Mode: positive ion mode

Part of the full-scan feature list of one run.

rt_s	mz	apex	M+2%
204	257.979	7.9e3	-
204	998.942	5.6e3	-
204	760.577	3.3e3	-
204	726.663	3.1e3	-
204	922.614	2.6e3	-
204	592.372	3.5e3	-
204	218.974	2.8e3	-
205	220.026	3.1e3	-
205	126.993	3.9e3	-
205	712.010	3.3e3	-
206	203.063	1.1e4	-
206	271.916	2.8e3	-
206	614.385	3.8e3	-
206	998.684	6.1e3	-
206	805.388	4.4e3	-
206	805.189	3.9e3	-
206	805.594	3.8e3	-
206	805.786	2.7e3	-
206	804.987	2.4e3	-
206	406.048	2.4e3	-
207	220.023	2.6e3	-
207	145.002	2.7e3	-
207	271.920	2.6e3	-
207	219.899	2.6e3	-
207	257.979	8.1e3	-
207	636.397	4.0e3	-
207	245.914	2.8e3	-
209	658.408	4.1e3	-
209	229.139	3.7e3	-
209	260.925	2.7e3	-
209	304.247	1.1e4	-
210	878.347	2.8e3	-
210	241.999	2.6e3	-
210	331.210	8.9e3	-
210	282.903	4.6e3	-
210	680.420	3.4e3	-
211	98.985	5.0e3	-
211	183.078	3.7e3	-
211	271.916	2.9e3	-
211	88.953	1.9e4	-
211	280.099	7.9e3	-
211	101.950	6.5e3	-
211	88.022	5.3e3	-
211	229.143	4.2e3	-
211	100.112	3.8e3	-
211	192.940	3.3e3	-
211	361.868	2.6e3	-
211	272.936	1.0e4	-
211	203.034	2.7e3	-
212	185.022	8.7e3	-
212	702.433	3.2e3	-
212	763.432	5.1e3	-
213	171.149	7.9e3	-
213	620.255	4.4e3	-
213	687.341	2.8e3	-
213	687.131	3.2e3	-
213	686.932	2.9e3	-
213	724.451	2.7e3	-
213	712.049	8.9e3	-
214	819.740	3.2e3	-
214	245.917	2.6e3	-
214	678.771	5.9e3	-
214	678.572	5.5e3	-
214	848.211	5.1e3	-
214	199.189	4.2e3	-
214	678.978	3.5e3	-
214	678.370	3.1e3	-
214	847.711	2.9e3	-
214	847.960	6.2e3	-
214	983.485	2.5e3	-
215	257.975	8.2e3	-
215	414.337	4.1e3	-
215	209.200	2.9e3	-
216	274.968	3.2e3	-
216	714.854	1.2e4	-
216	706.871	1.1e4	-
216	476.907	1.0e4	-
216	613.341	7.9e3	-
216	970.421	3.9e3	-
216	274.965	3.6e3	-
216	725.847	3.4e3	-
216	733.825	3.2e3	-
216	760.406	2.6e3	-
216	236.168	6.0e3	-
216	717.864	2.6e3	-
217	998.506	2.9e3	-
217	149.060	1.6e4	-
217	199.130	5.6e3	-
217	295.050	5.0e3	-
218	646.570	3.6e3	-
218	646.325	2.7e3	-
218	312.155	4.2e3	-
218	646.577	3.5e3	-
219	249.918	2.7e3	-
219	234.203	4.0e3	-
219	260.925	3.0e3	-
219	331.204	1.2e4	-
219	661.522	2.6e3	-
219	768.258	4.1e3	-
219	768.421	3.5e3	-
220	257.979	8.0e3	-
220	921.905	3.4e3	-
220	922.102	2.9e3	-
220	271.916	2.7e3	-
220	145.007	2.6e3	-
221	884.481	4.0e3	-
221	274.965	3.4e3	-
221	884.878	3.2e3	-
221	218.974	2.9e3	-
221	737.403	4.5e3	-
221	737.735	2.7e3	-
221	737.397	5.3e3	-
221	884.679	4.3e3	-
221	737.232	4.0e3	-
221	885.085	3.2e3	-
221	342.081	2.8e3	-
222	144.982	2.6e3	-
223	218.151	5.9e3	-
223	282.907	4.5e3	-
223	761.589	3.5e3	-
223	289.926	2.7e3	-
224	272.933	1.1e4	-
224	231.908	8.5e3	-
224	236.073	2.4e3	-
224	242.002	2.4e3	-
224	147.035	2.9e3	-
225	337.225	8.4e3	-
225	165.046	5.0e3	-
225	890.839	4.9e3	-
225	167.549	3.6e3	-
225	891.039	6.6e3	-
225	890.643	2.6e3	-
225	891.239	6.0e3	-
225	742.700	5.9e3	-
225	890.833	5.5e3	-
225	742.533	4.8e3	-
225	891.436	4.5e3	-
225	743.035	3.6e3	-
225	891.639	3.0e3	-
225	218.977	2.8e3	-
226	326.084	1.6e4	33
226	264.121	6.7e3	-
226	749.762	3.9e3	-
226	749.966	4.9e3	-
226	936.952	3.5e3	-
226	937.202	3.3e3	-
226	125.037	2.5e3	-
226	750.164	4.3e3	-
227	761.913	9.7e3	-
227	762.251	6.3e3	-
227	914.702	3.4e3	-
227	168.024	3.1e3	-
227	913.692	2.9e3	-
227	914.095	9.5e3	-
227	914.297	8.8e3	-
227	913.888	7.4e3	-
227	762.076	7.1e3	-
227	761.749	7.0e3	-
227	914.495	6.3e3	-
227	914.691	3.8e3	-
227	762.581	3.1e3	-
227	257.975	7.7e3	-
227	236.999	3.6e3	-
228	385.146	8.1e3	-
228	241.995	2.6e3	-
228	245.917	2.7e3	-
229	282.907	4.8e3	-
229	145.002	2.5e3	-
229	271.916	2.9e3	-
229	249.918	2.8e3	-
230	204.175	3.9e3	-
230	219.896	3.5e3	-
230	844.247	3.2e3	-
230	315.178	4.3e3	-
230	274.965	3.2e3	-
230	676.796	2.9e3	-
230	844.054	2.6e3	-
230	258.130	2.4e3	-
230	255.010	2.6e3	-
230	872.603	2.9e3	-
231	772.382	2.7e3	-
231	389.251	3.1e3	-
232	260.925	3.0e3	-
233	271.913	2.7e3	-
234	758.566	2.5e3	-
235	271.916	2.5e3	-
235	762.600	2.4e3	-
235	274.968	3.4e3	-
235	218.977	2.6e3	-
236	241.995	2.5e3	-
236	760.583	1.8e4	-
236	399.770	5.5e3	-
236	218.974	2.8e3	-
237	782.563	3.9e3	-
237	245.917	2.7e3	-
238	761.586	7.9e3	-
238	218.977	2.6e3	-
238	238.178	3.4e3	-
238	219.899	3.8e3	-
239	788.616	2.5e3	-
